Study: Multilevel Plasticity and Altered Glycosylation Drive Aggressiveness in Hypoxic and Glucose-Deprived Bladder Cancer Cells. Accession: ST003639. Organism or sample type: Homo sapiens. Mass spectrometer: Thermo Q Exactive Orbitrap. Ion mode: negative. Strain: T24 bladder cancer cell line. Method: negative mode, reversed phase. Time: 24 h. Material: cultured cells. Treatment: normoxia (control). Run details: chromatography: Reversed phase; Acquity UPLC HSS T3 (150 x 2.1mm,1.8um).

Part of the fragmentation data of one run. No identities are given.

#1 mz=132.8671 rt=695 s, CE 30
strong (>30%): 68.9945 90.0088 132.8671
medium (5-30%): 61.9872 65.9971 77.0134 112.9845 115.9197
weak (<5%): 50.8997 106.0042

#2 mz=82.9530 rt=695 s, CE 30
strong (>30%): 82.9531
medium (5-30%): 66.9580

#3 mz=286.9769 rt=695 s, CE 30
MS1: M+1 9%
strong (>30%): 286.9776
medium (5-30%): 69.9686 73.0507 108.9900 111.0234 145.8839 160.1712 164.8930 168.8868

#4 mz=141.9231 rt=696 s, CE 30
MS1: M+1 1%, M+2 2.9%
strong (>30%): 99.9249
medium (5-30%): 100.9249 109.9331 141.9232

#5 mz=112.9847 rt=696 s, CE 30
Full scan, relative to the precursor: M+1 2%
strong (>30%): 68.9946
weak (<5%): 112.9847

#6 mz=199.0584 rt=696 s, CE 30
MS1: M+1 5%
strong (>30%): 61.9872
medium (5-30%): 118.0038
weak (<5%): 86.9621 110.9215 152.0101 164.8949 172.2002 192.7866

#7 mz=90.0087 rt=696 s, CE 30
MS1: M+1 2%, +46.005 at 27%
strong (>30%): 90.0087
weak (<5%): 58.9093

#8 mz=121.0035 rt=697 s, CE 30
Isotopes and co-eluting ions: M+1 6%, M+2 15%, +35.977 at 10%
strong (>30%): 61.9871 65.9974
medium (5-30%): 63.9882 73.0766 93.0335 121.0039

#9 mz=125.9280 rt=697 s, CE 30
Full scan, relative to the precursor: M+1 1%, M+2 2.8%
strong (>30%): 125.9281
weak (<5%): 62.0165 99.9253 110.9182

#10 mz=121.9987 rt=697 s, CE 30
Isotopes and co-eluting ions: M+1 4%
strong (>30%): 61.9873 96.0193 121.9986
medium (5-30%): 52.0717 64.0057 79.9559 91.1171

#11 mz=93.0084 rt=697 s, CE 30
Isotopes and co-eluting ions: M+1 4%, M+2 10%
strong (>30%): 65.0133 65.9974 93.0085

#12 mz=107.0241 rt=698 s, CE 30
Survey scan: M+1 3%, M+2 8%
strong (>30%): 65.0133 107.0242
weak (<5%): 65.9974
